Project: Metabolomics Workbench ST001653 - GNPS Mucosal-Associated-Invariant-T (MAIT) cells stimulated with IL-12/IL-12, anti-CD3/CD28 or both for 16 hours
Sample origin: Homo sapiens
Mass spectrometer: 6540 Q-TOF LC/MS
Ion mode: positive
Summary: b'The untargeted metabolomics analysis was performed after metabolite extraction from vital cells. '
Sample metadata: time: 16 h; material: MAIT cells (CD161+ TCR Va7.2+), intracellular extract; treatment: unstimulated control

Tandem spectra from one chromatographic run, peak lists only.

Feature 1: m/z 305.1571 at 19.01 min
# weak, up to 5%
107.0843, 107.1042, 137.9059, 180.1580, 246.8867, 264.9954, 275.2029, 275.2174, 284.2621
# medium, 5 to 20%
73.0658, 85.9963, 124.0449, 180.1030, 275.1501, 289.1369
# very strong, over 50%
305.1563

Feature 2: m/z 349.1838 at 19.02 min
# weak, up to 5%
91.0329, 142.0547, 162.8293, 265.1417, 288.2268, 292.1595
# medium, 5 to 20%
174.1336, 319.2297, 323.1850
# very strong, over 50%
349.1836

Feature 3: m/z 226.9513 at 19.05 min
# weak, up to 5%
84.0805, 86.9989, 90.8654, 91.0185, 101.9860, 157.1789, 179.1202
# medium, 5 to 20%
105.0690, 125.1658, 136.8547, 139.8375, 184.0986, 185.1096
# strong, 20 to 50%
98.9635, 101.9620, 108.0870, 148.8961, 157.1332, 179.0659
# very strong, over 50%
90.9770

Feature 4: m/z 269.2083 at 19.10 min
# weak, up to 5%
100.1318, 148.0935, 253.1612
# medium, 5 to 20%
69.0692, 69.0794, 98.9776, 100.1044, 104.0694, 115.0874, 156.1904, 260.8426, 261.7873
# strong, 20 to 50%
90.9774, 98.9597, 124.9878, 169.0474, 181.0829, 251.1295
# very strong, over 50%
100.0766, 253.1162, 269.2103

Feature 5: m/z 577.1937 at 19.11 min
# weak, up to 5%
277.2181, 333.9350, 336.1778, 344.2905, 349.2005, 433.3918, 458.1477, 458.7729, 510.4701
# medium, 5 to 20%
158.9610, 164.9185, 182.0897, 226.9513, 253.1414, 278.0987, 311.1229, 311.2314, 329.2031, 366.8265, 396.7451, 498.7911, 542.3049
# very strong, over 50%
577.1949

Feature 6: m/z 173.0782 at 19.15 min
# medium, 5 to 20%
91.9931
# strong, 20 to 50%
149.0780
# very strong, over 50%
96.9593, 145.0742, 160.1110, 171.0488

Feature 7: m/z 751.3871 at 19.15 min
# weak, up to 5%
90.9739, 212.0951, 268.8429, 290.2455, 383.1808, 391.2747, 418.8604, 420.8875, 422.8775, 424.9988, 469.9175, 496.4694, 525.2864, 538.3352, 548.0286, 557.8635, 567.7880, 568.8361, 579.3936, 589.1025, 603.0325, 604.1655, 605.6235, 616.8195, 631.4233, 649.2549, 705.9641, 732.8066
# medium, 5 to 20%
216.9192, 288.0387, 613.5174, 664.4105, 739.0692
# very strong, over 50%
751.3870

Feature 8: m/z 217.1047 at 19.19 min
# weak, up to 5%
72.0888
# medium, 5 to 20%
103.0691, 144.1258, 144.9100
# strong, 20 to 50%
135.0787, 143.0692, 170.9928
# very strong, over 50%
72.0526, 91.0923, 137.1329, 191.1769, 217.1036

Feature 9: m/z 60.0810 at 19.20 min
# medium, 5 to 20%
60.0991
# very strong, over 50%
60.0812

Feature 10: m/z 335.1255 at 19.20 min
# weak, up to 5%
73.0984, 89.0587, 91.0197, 99.1322, 125.0529, 212.2550, 233.1274
# medium, 5 to 20%
80.9741, 80.9920, 197.0400, 275.1556
# strong, 20 to 50%
73.0638, 91.0532, 125.0192, 231.0885, 233.0702
# very strong, over 50%
80.9482, 90.9746, 99.0920, 133.0854, 212.1958, 303.1425

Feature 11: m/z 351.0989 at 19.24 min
# weak, up to 5%
103.1003, 225.0957, 278.2152, 312.2231
# medium, 5 to 20%
142.9858, 194.1886, 223.0878, 225.0485, 237.9808, 239.1216, 276.1532, 278.2503, 306.2507
# strong, 20 to 50%
80.9473, 90.9745, 103.0756, 121.1023, 182.9261, 248.8781, 263.2187, 306.2102, 312.1808, 319.2212, 322.1683
# very strong, over 50%
109.0993, 142.9382, 225.0110, 278.1642

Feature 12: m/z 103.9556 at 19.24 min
# medium, 5 to 20%
65.5694, 66.2818
# very strong, over 50%
66.0467

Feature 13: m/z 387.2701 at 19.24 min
# weak, up to 5%
135.1143, 172.1333, 184.8892, 196.8205, 290.2978, 307.0800, 330.6751, 338.9544, 356.1926, 357.1958, 357.2944, 369.2887, 370.1368, 371.2573, 382.4550
# medium, 5 to 20%
172.0955, 292.1696, 341.2034, 342.1964, 357.2405, 369.2062
# very strong, over 50%
387.2709

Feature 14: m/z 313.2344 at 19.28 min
# weak, up to 5%
91.0931, 91.1077, 98.9838, 110.1040, 130.0782, 185.0115, 246.8551, 282.0966
# medium, 5 to 20%
92.0572, 226.2163
# strong, 20 to 50%
149.0238, 313.2346
# very strong, over 50%
91.0546

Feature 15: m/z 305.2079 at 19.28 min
# weak, up to 5%
87.0608
# medium, 5 to 20%
87.0418, 118.0535, 131.0844, 149.0933
# strong, 20 to 50%
90.9759, 275.1558
# very strong, over 50%
305.2068

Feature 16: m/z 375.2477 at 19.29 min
# weak, up to 5%
122.9944, 123.0111, 240.8771, 278.2856, 316.1689, 359.4209
# medium, 5 to 20%
73.9090, 95.0841, 146.9117, 147.0454, 185.0736, 189.0397, 205.8585, 287.1172, 343.2235, 346.3129, 359.6511
# strong, 20 to 50%
109.0979, 122.9505, 231.1595
# very strong, over 50%
90.9756, 375.2505

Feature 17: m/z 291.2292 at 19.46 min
# weak, up to 5%
95.1288, 154.1012, 159.0147, 173.8371, 259.1651
# medium, 5 to 20%
71.0838, 183.0852, 268.0566, 275.1550
# strong, 20 to 50%
95.0521, 95.0846, 108.0775, 146.0889, 158.9650, 250.2491, 259.1113
# very strong, over 50%
219.1376, 223.1315, 291.2303

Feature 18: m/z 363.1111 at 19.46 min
# weak, up to 5%
71.0839, 126.0320, 144.9961, 162.0141, 180.0212, 212.9742, 233.1117, 235.0612, 253.1129, 263.0095, 332.1811, 333.2001
# medium, 5 to 20%
111.0106, 111.0411, 113.0260, 143.1063, 158.9380, 158.9611, 161.9930, 218.0565, 240.2310, 262.0469, 307.2685, 363.1120
# strong, 20 to 50%
126.0521, 261.0418
# very strong, over 50%
90.9751, 217.0526

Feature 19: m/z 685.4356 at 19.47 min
# weak, up to 5%
262.9178, 288.9182, 289.0901, 320.0076, 397.0975, 419.3717, 463.9668, 492.8862, 525.4633, 547.9553, 553.8510, 583.8367, 620.5086, 655.3280
# medium, 5 to 20%
115.0726, 158.9615, 184.0722, 243.9382, 299.0905, 308.2617, 327.2435, 383.7996, 414.8636, 424.9093, 481.1714, 641.2825
# very strong, over 50%
685.4340

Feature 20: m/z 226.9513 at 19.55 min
# weak, up to 5%
106.1022, 113.0892, 159.1917
# medium, 5 to 20%
67.0530, 84.9586, 145.0130
# strong, 20 to 50%
72.0439, 86.9419, 91.9769, 99.9679, 121.1001, 159.1179
# very strong, over 50%
90.9761

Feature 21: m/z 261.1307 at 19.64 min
# weak, up to 5%
60.0786, 107.1208, 123.0789, 155.0494, 198.1673, 200.2367, 222.1323
# medium, 5 to 20%
107.0702, 200.1985
# very strong, over 50%
261.1299

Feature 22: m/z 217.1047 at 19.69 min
# weak, up to 5%
82.9964, 129.1088, 160.1456
# medium, 5 to 20%
159.1479, 191.1072, 191.1295
# strong, 20 to 50%
128.8711
# very strong, over 50%
80.9481, 82.9439, 158.9649, 159.1125, 160.0736

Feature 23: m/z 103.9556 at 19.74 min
# weak, up to 5%
60.9336
# medium, 5 to 20%
77.0365
# very strong, over 50%
60.0809

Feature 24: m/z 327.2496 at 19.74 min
# weak, up to 5%
98.9837, 129.9849, 207.0784, 215.0437, 260.0340, 309.2154
# medium, 5 to 20%
85.9961, 207.0145, 249.1408, 250.0171, 259.9407, 309.1676
# strong, 20 to 50%
133.0837
# very strong, over 50%
327.2483

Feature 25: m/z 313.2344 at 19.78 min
# weak, up to 5%
116.1055, 124.0591, 146.9162, 146.9905, 147.0015, 147.1333, 155.1025, 162.0602, 206.8882, 239.1578, 250.9470, 251.1242, 280.1617
# medium, 5 to 20%
74.0947, 155.0675, 250.8774
# very strong, over 50%
313.2346

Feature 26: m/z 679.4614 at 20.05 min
# weak, up to 5%
465.2399
# very strong, over 50%
679.4599

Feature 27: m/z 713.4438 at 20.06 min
# weak, up to 5%
80.9454, 131.0662, 133.0841, 158.9629, 177.1093, 197.1884, 226.9496, 306.8960, 313.2980, 334.1761, 371.1994, 425.2496, 442.8516, 460.3067, 486.8577, 510.8381, 522.3411, 599.2567, 600.8040, 648.7651, 680.3916, 681.4016, 690.4427, 698.0658, 699.4915
# very strong, over 50%
713.4426

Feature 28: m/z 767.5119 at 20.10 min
# weak, up to 5%
130.1554, 133.0835, 184.0728, 505.3374, 627.5256, 666.7179, 702.3989, 725.4222, 738.5179
# very strong, over 50%
767.5112

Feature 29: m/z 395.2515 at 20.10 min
# weak, up to 5%
176.9229, 184.8880, 191.0279, 201.9921, 229.1370, 242.1624, 276.9143, 309.1289, 337.2334, 358.3422, 365.2286, 367.2086
# medium, 5 to 20%
85.1014, 89.0584, 95.0864, 239.9516
# very strong, over 50%
395.2519

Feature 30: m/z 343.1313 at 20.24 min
# weak, up to 5%
95.0874, 129.9843, 130.9819, 133.0876, 146.0207, 183.1754, 240.2289, 241.2338, 304.2455
# medium, 5 to 20%
89.0574, 177.0359, 259.0845, 260.8400, 270.0959, 282.2737
# very strong, over 50%
343.1299

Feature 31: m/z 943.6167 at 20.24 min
# weak, up to 5%
68.9949, 140.1151, 226.9543, 283.2235, 411.1208, 481.2906, 518.1183, 518.3439, 542.0760, 615.3024, 625.5184, 642.8004, 663.4510, 675.0297, 684.2569, 723.5002, 741.0165, 741.9615, 767.5135, 769.5154, 809.5740, 851.4644, 876.3073, 876.7748, 887.9371, 934.7398, 941.7047
# very strong, over 50%
943.6155

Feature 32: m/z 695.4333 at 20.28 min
# weak, up to 5%
117.0889, 305.1699, 309.2825, 320.3748, 399.0562, 413.1469, 415.2082, 424.8971, 468.0456, 483.0285, 483.2954, 496.7065, 521.1401, 528.1824, 532.0490, 554.7771, 559.1235, 590.6731, 635.4347, 637.3935, 637.4343, 651.3981, 652.3932, 678.5435
# very strong, over 50%
695.4326

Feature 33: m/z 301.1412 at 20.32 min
# weak, up to 5%
74.0954, 91.1092, 201.0614
# medium, 5 to 20%
91.0883, 201.0437, 233.0113
# strong, 20 to 50%
72.0887, 80.9462, 171.0593, 185.9553, 188.1091, 201.0160, 214.2495, 257.1485
# very strong, over 50%
74.0586, 91.0547, 204.1712

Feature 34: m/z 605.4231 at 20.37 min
# weak, up to 5%
94.0356, 105.0673, 131.0682, 158.9610, 166.0778, 193.1149, 226.1067, 275.1632, 288.9259, 290.1624, 301.1399, 343.1321, 377.2635, 403.9026, 435.3468, 439.3692, 475.3017, 528.3307, 541.0733, 547.3525, 565.9995, 571.8135, 571.9355, 572.8574
# medium, 5 to 20%
571.3555, 571.8583, 572.3613
# very strong, over 50%
605.4228

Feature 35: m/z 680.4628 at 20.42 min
# weak, up to 5%
85.1028, 221.1458, 343.1277, 352.8960, 411.1154, 421.2440, 439.2707, 463.7704, 483.8149, 488.2351, 499.3722, 502.8589, 536.3902, 547.1193, 645.8774, 648.3821, 650.1897
# very strong, over 50%
680.4625

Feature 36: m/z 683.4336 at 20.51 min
# weak, up to 5%
89.0601, 90.9758, 95.0484, 112.0472, 115.0750, 226.9506, 242.0964, 276.1248, 283.2661, 302.8646, 307.2220, 331.7245, 339.1910, 357.0604, 411.1196, 429.0838, 478.9543, 479.1025, 483.1423, 540.2477, 596.3575, 617.3630, 618.5131, 659.8482
# very strong, over 50%
683.4337

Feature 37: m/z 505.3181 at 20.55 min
# weak, up to 5%
64.9771, 71.0855, 80.9466, 85.0999, 113.0572, 117.0925, 132.0749, 155.1755, 193.0802, 243.1192, 254.8947, 303.2260, 306.2468, 311.2975, 321.2080, 343.1285, 430.8829, 442.1748, 466.2932, 467.2613, 473.3227
# medium, 5 to 20%
133.0870
# very strong, over 50%
505.3176

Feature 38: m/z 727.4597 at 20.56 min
# weak, up to 5%
93.0319, 184.0747, 343.1286, 358.1282, 386.8161, 410.9103, 471.2931, 483.2523, 486.0065, 491.2385, 510.3029, 515.3345, 525.2009, 574.5416, 590.7931, 591.9639, 594.3367, 595.7717, 641.3362, 658.8732, 659.5179, 684.1022, 687.4385, 705.7827, 707.3964
# medium, 5 to 20%
686.4393
# very strong, over 50%
727.4601

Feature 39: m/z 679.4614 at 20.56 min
# weak, up to 5%
85.1020, 89.0598, 108.0321, 115.0751, 117.0522, 125.1317, 151.0721, 177.1124, 221.1369, 279.1571, 318.2502, 343.1257, 384.1576, 408.9178, 412.1540, 421.2906, 462.8394, 465.3174, 479.1078, 485.2606, 487.2241, 492.3345, 532.1973, 542.7657, 544.3493, 544.6790, 545.3397, 632.3682, 634.2385, 646.1331, 646.4016, 656.7266, 677.4163
# medium, 5 to 20%
641.4423
# very strong, over 50%
679.4620

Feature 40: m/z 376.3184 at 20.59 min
# weak, up to 5%
73.0630, 90.9745, 142.9374, 175.0088, 184.8860, 225.0791, 227.1777, 281.0543, 293.1750, 305.7743, 307.2483, 348.3210, 358.3049, 360.2826
# medium, 5 to 20%
98.0964, 205.1184, 307.2025, 350.3060
# very strong, over 50%
376.3171
